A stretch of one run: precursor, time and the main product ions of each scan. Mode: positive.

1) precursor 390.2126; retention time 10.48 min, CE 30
strong (>30%): 149.0232
medium (5-30%): 71.0854 194.0061 51.9877 117.9747

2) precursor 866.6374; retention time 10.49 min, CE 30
strong (>30%): 184.0732
medium (5-30%): 808.5828

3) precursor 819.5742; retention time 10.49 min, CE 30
strong (>30%): 184.0731
weak (<5%): 86.0963 124.9997

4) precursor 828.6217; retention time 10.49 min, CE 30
strong (>30%): 184.0731
weak (<5%): 770.5770 198.9315 645.4814 143.8455 464.6776 589.0186

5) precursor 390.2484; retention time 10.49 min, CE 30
strong (>30%): 149.0233
medium (5-30%): 57.0700 167.0364 71.0848 83.0014 97.0656

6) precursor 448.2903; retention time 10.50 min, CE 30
strong (>30%): 88.1120 105.7123 182.4496 60.1007 359.5984 157.1227 71.2109 67.5938 430.2594

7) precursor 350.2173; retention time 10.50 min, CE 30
strong (>30%): 294.8011 250.3025 166.2132 52.9847

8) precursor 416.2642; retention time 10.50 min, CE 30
strong (>30%): 206.2371 83.9628 117.9915 79.0638

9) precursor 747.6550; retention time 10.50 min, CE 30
strong (>30%): 184.0741 138.1621 265.8441 195.0154

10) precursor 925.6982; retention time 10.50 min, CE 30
strong (>30%): 184.0732
medium (5-30%): 526.3322 301.0147 808.5913 504.3485 300.0139 125.9195 527.3361 108.8429

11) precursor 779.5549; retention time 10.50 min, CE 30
strong (>30%): 563.5024 184.0738 607.3387 138.7139 271.4937

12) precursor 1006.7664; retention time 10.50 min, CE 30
strong (>30%): 1006.7576 340.3205 504.7977 255.7599 118.8817

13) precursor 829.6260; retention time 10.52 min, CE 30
strong (>30%): 647.5012 184.0732 146.9817
medium (5-30%): 771.4800 625.5178 185.0764
weak (<5%): 489.2375 95.0853 95.1329 100.9514 151.1744

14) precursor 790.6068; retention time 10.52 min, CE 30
strong (>30%): 184.0731
medium (5-30%): 649.5178 365.3037 95.0854
weak (<5%): 93.0702 109.1013 650.5163 363.2883 732.5632 107.0851 119.0857 86.0964 135.1174 105.0700 91.0541 131.0856 141.9308

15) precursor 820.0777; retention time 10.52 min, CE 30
strong (>30%): 184.0734
weak (<5%): 86.0963

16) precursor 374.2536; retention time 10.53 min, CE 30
strong (>30%): 88.1122 55.7602 151.3852 53.8829 89.1938 213.2733

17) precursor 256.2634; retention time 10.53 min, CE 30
strong (>30%): 256.2629
medium (5-30%): 127.9297 193.1221 182.8812 159.8169

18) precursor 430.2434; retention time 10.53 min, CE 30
strong (>30%): 88.1117 59.0714 215.2342 376.0559

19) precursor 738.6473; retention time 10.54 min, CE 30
strong (>30%): 184.0732

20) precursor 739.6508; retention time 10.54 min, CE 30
strong (>30%): 184.0732
medium (5-30%): 185.0766 599.5032
weak (<5%): 86.0963

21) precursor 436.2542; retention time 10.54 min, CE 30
strong (>30%): 149.0237 99.0439 200.0346 196.7965

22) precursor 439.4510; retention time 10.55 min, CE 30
strong (>30%): 311.2215 109.1016 82.1244 194.8260

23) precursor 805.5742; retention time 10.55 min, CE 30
strong (>30%): 184.0733 589.5209
medium (5-30%): 146.9820 622.4899 86.0966 609.4760 618.8579 233.8466

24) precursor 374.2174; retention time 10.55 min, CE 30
strong (>30%): 169.9549 77.0292 54.9580 197.2536

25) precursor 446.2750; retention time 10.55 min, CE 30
strong (>30%): 71.6111 68.0856 55.5720 62.7674

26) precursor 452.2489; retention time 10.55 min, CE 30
strong (>30%): 66.7511 110.2316 138.3237 124.5768

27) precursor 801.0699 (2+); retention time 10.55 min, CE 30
strong (>30%): 184.0732
medium (5-30%): 1350.6858 1383.3713 517.9042 286.6300 191.2043 422.3891

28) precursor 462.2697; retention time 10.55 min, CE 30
strong (>30%): 367.1570 155.0509 95.8649 102.1265

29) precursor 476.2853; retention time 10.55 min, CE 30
strong (>30%): 68.2808 150.9909 196.0397 71.1639 87.3042 221.3979

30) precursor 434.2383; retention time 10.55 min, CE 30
strong (>30%): 208.8202 50.1384 183.2861 347.6200 87.6922 146.6142

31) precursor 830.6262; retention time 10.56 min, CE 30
strong (>30%): 647.5008 146.9817 184.0732 771.4912
medium (5-30%): 625.5154 648.5011 185.0771 489.2340
weak (<5%): 772.5252 626.5259 492.3572 765.8537 768.6133 186.0775 95.0856

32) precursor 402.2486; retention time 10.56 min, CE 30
strong (>30%): 86.3827 327.6822 66.7571

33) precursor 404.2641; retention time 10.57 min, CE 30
strong (>30%): 319.1949 68.7656

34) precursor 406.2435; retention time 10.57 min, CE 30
strong (>30%): 65.9774 83.4433 132.7662 198.7057 98.4420 67.7120

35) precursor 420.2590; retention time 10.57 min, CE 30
strong (>30%): 205.2506 137.0758 122.4153 84.6425 53.4472 90.8025

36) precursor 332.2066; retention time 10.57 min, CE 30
strong (>30%): 121.2505 295.5843 131.1312 107.3408 60.8366 58.8183 293.2018 133.7246

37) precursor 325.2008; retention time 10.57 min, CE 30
strong (>30%): 181.6679 76.3745 90.3896

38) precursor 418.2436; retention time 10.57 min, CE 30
strong (>30%): 131.7717 56.5351 134.0299 159.2191

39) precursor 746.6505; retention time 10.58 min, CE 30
strong (>30%): 184.0734
medium (5-30%): 185.0768 89.0594 186.0781 547.4464 187.1262 465.9208 597.6750 314.9675 201.9280

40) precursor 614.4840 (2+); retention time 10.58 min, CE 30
strong (>30%): 133.0858 177.1113 586.6296 1197.5209 183.9529

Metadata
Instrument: Thermo Orbitrap ID-X Tribrid
Study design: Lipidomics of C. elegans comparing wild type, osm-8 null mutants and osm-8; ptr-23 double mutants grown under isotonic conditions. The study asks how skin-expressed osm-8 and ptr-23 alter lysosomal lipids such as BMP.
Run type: pooled QC
Method: positive mode lipidomics, C18
Sample: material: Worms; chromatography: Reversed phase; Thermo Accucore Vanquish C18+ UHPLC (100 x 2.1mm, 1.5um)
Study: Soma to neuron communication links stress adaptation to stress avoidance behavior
